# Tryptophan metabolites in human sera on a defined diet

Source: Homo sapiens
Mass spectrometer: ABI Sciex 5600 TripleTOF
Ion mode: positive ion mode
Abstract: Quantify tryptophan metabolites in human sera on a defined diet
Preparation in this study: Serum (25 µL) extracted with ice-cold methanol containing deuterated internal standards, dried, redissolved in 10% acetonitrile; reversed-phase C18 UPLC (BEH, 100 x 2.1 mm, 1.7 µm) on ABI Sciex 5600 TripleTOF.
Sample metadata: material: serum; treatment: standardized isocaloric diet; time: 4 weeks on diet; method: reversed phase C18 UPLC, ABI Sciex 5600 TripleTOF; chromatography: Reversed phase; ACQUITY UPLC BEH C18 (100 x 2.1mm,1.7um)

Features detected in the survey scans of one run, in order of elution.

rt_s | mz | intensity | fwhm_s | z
9 | 130.133 | 3.5e1 | 16 | -
12 | 391.334 | 6.2e2 | 16 | -
12 | 140.106 | 5.8e2 | 11 | -
12 | 110.070 | 5.7e2 | 9 | -
12 | 110.970 | 3.5e2 | 9 | -
12 | 465.505 | 3.2e2 | 9 | -
12 | 98.991 | 3.1e2 | 11 | -
12 | 112.085 | 2.8e2 | 11 | -
12 | 116.986 | 2.7e2 | 14 | -
12 | 211.166 | 2.4e2 | 11 | -
12 | 87.951 | 2.0e2 | 18 | -
12 | 384.341 | 1.9e2 | 9 | -
12 | 172.113 | 1.7e2 | 14 | -
12 | 95.055 | 1.6e2 | 11 | -
12 | 150.040 | 1.2e2 | 14 | -
12 | 112.048 | 1.0e2 | 9 | -
16 | 220.135 | 3.9e2 | 14 | -
16 | 297.291 | 3.8e2 | 9 | -
16 | 341.135 | 2.6e2 | 12 | -
16 | 262.887 | 2.6e2 | 16 | -
16 | 191.126 | 2.2e2 | 14 | -
16 | 127.086 | 1.8e2 | 16 | -
16 | 202.128 | 1.0e2 | 21 | -
16 | 83.067 | 8.1e1 | 23 | -
16 | 172.150 | 5.0e1 | 16 | -
19 | 241.909 | 6.3e1 | 23 | -
19 | 193.937 | 6.0e1 | 18 | -
19 | 327.118 | 4.6e1 | 23 | -
19 | 132.016 | 4.5e1 | 14 | -
21 | 180.083 | 1.3e2 | 12 | -
21 | 221.177 | 7.0e1 | 14 | -
21 | 181.065 | 5.1e1 | 18 | -
23 | 177.000 | 9.8e1 | 23 | -
23 | 213.946 | 7.2e1 | 14 | -
23 | 125.978 | 5.7e1 | 23 | -
23 | 143.120 | 4.7e1 | 18 | -
23 | 75.950 | 4.1e1 | 23 | -
25 | 129.065 | 1.4e2 | 32 | -
28 | 126.979 | 2.5e2 | 23 | -
30 | 205.107 | 3.8e2 | 14 | -
30 | 220.207 | 1.9e2 | 21 | -
30 | 303.917 | 1.8e2 | 18 | -
30 | 141.176 | 1.4e2 | 16 | -
30 | 206.046 | 1.2e2 | 18 | -
30 | 253.213 | 1.2e2 | 14 | -
30 | 384.347 | 1.1e2 | 14 | -
30 | 223.085 | 8.7e1 | 25 | -
30 | 108.972 | 7.6e1 | 16 | -
30 | 111.971 | 6.2e1 | 23 | -
30 | 90.513 | 6.0e1 | 30 | -
30 | 174.130 | 5.1e1 | 21 | -
32 | 358.241 | 5.4e1 | 21 | -
35 | 137.075 | 3.7e2 | 7 | -
35 | 131.981 | 3.7e2 | 11 | -
35 | 107.959 | 3.3e2 | 16 | -
35 | 215.993 | 2.3e2 | 9 | -
35 | 86.104 | 2.3e2 | 9 | -
35 | 115.973 | 2.3e2 | 32 | -
35 | 102.959 | 2.2e2 | 14 | -
35 | 367.340 | 2.0e2 | 9 | -
35 | 239.264 | 1.6e2 | 14 | -
35 | 132.974 | 1.6e2 | 9 | -
35 | 101.069 | 1.4e2 | 7 | -
35 | 120.090 | 1.2e2 | 14 | -
37 | 82.019 | 7.1e2 | 9 | -
37 | 84.966 | 6.1e2 | 9 | -
37 | 67.026 | 3.4e2 | 12 | -
37 | 91.021 | 1.6e2 | 9 | -
37 | 114.997 | 1.4e2 | 9 | -
37 | 194.136 | 6.0e1 | 16 | -
37 | 124.050 | 5.3e1 | 34 | -
37 | 168.117 | 3.8e1 | 18 | -
39 | 182.980 | 2.1e2 | 9 | -
39 | 125.997 | 1.2e2 | 28 | -
39 | 183.981 | 1.0e2 | 14 | -
39 | 153.071 | 9.1e1 | 14 | -
42 | 84.087 | 6.8e2 | 11 | -
42 | 116.081 | 5.7e2 | 11 | -
42 | 391.330 | 1.5e2 | 21 | -
42 | 115.096 | 1.1e2 | 11 | -
44 | 177.079 | 7.0e2 | 14 | -
44 | 197.121 | 6.5e2 | 16 | -
44 | 313.073 | 5.8e2 | 16 | -
44 | 189.179 | 5.6e2 | 14 | -
44 | 424.948 | 5.0e2 | 11 | -
44 | 169.112 | 4.6e2 | 16 | -
44 | 179.108 | 4.4e2 | 11 | -
44 | 423.097 | 3.7e2 | 14 | -
44 | 287.103 | 3.6e2 | 16 | -
44 | 259.093 | 3.4e2 | 14 | -
44 | 233.124 | 2.8e2 | 14 | -
44 | 245.076 | 2.7e2 | 7 | -
44 | 161.146 | 2.5e2 | 7 | -
44 | 389.331 | 2.1e2 | 14 | -
44 | 155.095 | 2.1e2 | 9 | -
44 | 479.912 | 2.0e2 | 11 | -
44 | 91.987 | 1.9e2 | 14 | -
44 | 268.058 | 1.9e2 | 14 | -
44 | 214.079 | 1.8e2 | 16 | -
44 | 124.096 | 1.7e2 | 7 | -
44 | 165.077 | 1.6e2 | 14 | -
44 | 239.115 | 1.5e2 | 21 | -
44 | 173.096 | 1.4e2 | 16 | -
44 | 301.176 | 1.4e2 | 9 | -
44 | 152.084 | 9.6e1 | 11 | -
44 | 394.130 | 8.7e1 | 7 | -
44 | 309.239 | 8.6e1 | 14 | -
44 | 211.163 | 8.5e1 | 16 | -
44 | 146.178 | 8.2e1 | 11 | -
44 | 377.138 | 7.6e1 | 14 | -
46 | 114.076 | 6.5e2 | 7 | -
46 | 136.061 | 5.0e2 | 7 | -
46 | 335.165 | 4.5e2 | 18 | 1
46 | 404.051 | 2.2e2 | 14 | -
46 | 158.483 | 1.8e2 | 14 | -
46 | 393.131 | 1.7e2 | 16 | -
46 | 381.068 | 1.1e2 | 14 | -
46 | 193.056 | 6.1e1 | 14 | -
46 | 172.075 | 4.4e1 | 11 | -
48 | 413.317 | 4.0e2 | 23 | -
48 | 190.932 | 7.4e1 | 11 | -
48 | 326.926 | 7.2e1 | 9 | -
48 | 215.079 | 5.8e1 | 11 | -
48 | 124.933 | 4.1e1 | 11 | -
51 | 226.264 | 3.9e2 | 11 | -
51 | 122.935 | 1.9e2 | 11 | -
51 | 176.954 | 1.9e2 | 14 | -
51 | 350.073 | 1.3e2 | 18 | -
51 | 108.958 | 1.1e2 | 11 | -
51 | 213.098 | 8.7e1 | 14 | -
51 | 205.176 | 4.0e1 | 16 | -
53 | 395.087 | 4.3e2 | 14 | -
53 | 449.067 | 2.9e2 | 9 | -
53 | 343.067 | 2.8e2 | 14 | -
53 | 205.112 | 1.3e2 | 23 | -
53 | 352.031 | 9.1e1 | 9 | -
53 | 473.055 | 8.5e1 | 7 | -
58 | 146.131 | 5.1e2 | 18 | -
58 | 125.032 | 3.4e2 | 16 | -
58 | 98.066 | 1.2e2 | 16 | -
60 | 97.036 | 7.4e2 | 9 | -
60 | 85.034 | 6.2e2 | 11 | -
60 | 234.008 | 5.0e2 | 23 | -
60 | 160.112 | 3.6e2 | 9 | -
62 | 278.155 | 6.9e2 | 7 | -
62 | 53.017 | 2.2e2 | 9 | -
62 | 220.205 | 9.6e1 | 9 | -
65 | 187.077 | 6.4e2 | 11 | -
65 | 180.122 | 8.7e1 | 16 | -
67 | 84.087 | 5.4e2 | 9 | -
67 | 96.968 | 4.8e2 | 9 | -
67 | 155.059 | 4.7e2 | 11 | -
67 | 158.976 | 4.3e2 | 9 | -
67 | 130.978 | 3.6e2 | 9 | -
67 | 123.065 | 3.6e2 | 14 | -
67 | 112.965 | 2.6e2 | 7 | -
67 | 55.010 | 2.0e2 | 14 | -
67 | 99.052 | 1.9e2 | 14 | -
67 | 111.053 | 1.7e2 | 11 | -
67 | 89.946 | 1.5e2 | 11 | -
67 | 158.099 | 1.0e2 | 16 | -
67 | 72.943 | 7.2e1 | 21 | -
67 | 175.058 | 4.4e1 | 14 | -
69 | 102.064 | 5.7e2 | 9 | -
69 | 56.053 | 3.5e2 | 14 | -
69 | 172.113 | 1.0e2 | 18 | -
71 | 159.043 | 4.3e2 | 11 | -
71 | 122.106 | 1.6e2 | 14 | -
71 | 155.195 | 8.7e1 | 25 | -
71 | 355.116 | 5.6e1 | 16 | -
74 | 91.061 | 5.9e2 | 11 | -
74 | 95.056 | 5.2e2 | 11 | -
74 | 274.122 | 4.9e2 | 14 | -
74 | 200.148 | 3.4e2 | 12 | -
74 | 121.075 | 3.2e2 | 14 | -
74 | 146.097 | 2.8e2 | 16 | -
74 | 245.175 | 2.1e2 | 23 | -
74 | 144.080 | 1.9e2 | 21 | -
74 | 102.100 | 1.9e2 | 18 | -
74 | 159.131 | 1.4e2 | 18 | -
74 | 155.096 | 1.4e2 | 23 | -
74 | 257.278 | 1.3e2 | 12 | -
76 | 270.122 | 8.3e1 | 9 | -
78 | 128.045 | 1.9e2 | 11 | -
78 | 281.080 | 4.7e1 | 16 | -
78 | 189.977 | 4.1e1 | 16 | -
78 | 117.064 | 2.0e1 | 16 | -
81 | 256.995 | 1.7e2 | 18 | -
81 | 384.349 | 1.4e2 | 14 | -
81 | 230.127 | 1.4e2 | 21 | -
81 | 129.030 | 1.1e2 | 9 | -
81 | 185.113 | 7.3e1 | 9 | -
81 | 253.146 | 7.1e1 | 11 | -
81 | 200.111 | 6.2e1 | 21 | -
83 | 96.052 | 1.1e2 | 25 | -
83 | 217.129 | 1.0e2 | 30 | -
83 | 193.143 | 6.9e1 | 25 | -
83 | 123.128 | 6.5e1 | 39 | -
83 | 172.153 | 4.5e1 | 14 | -
83 | 70.069 | 3.5e1 | 16 | -
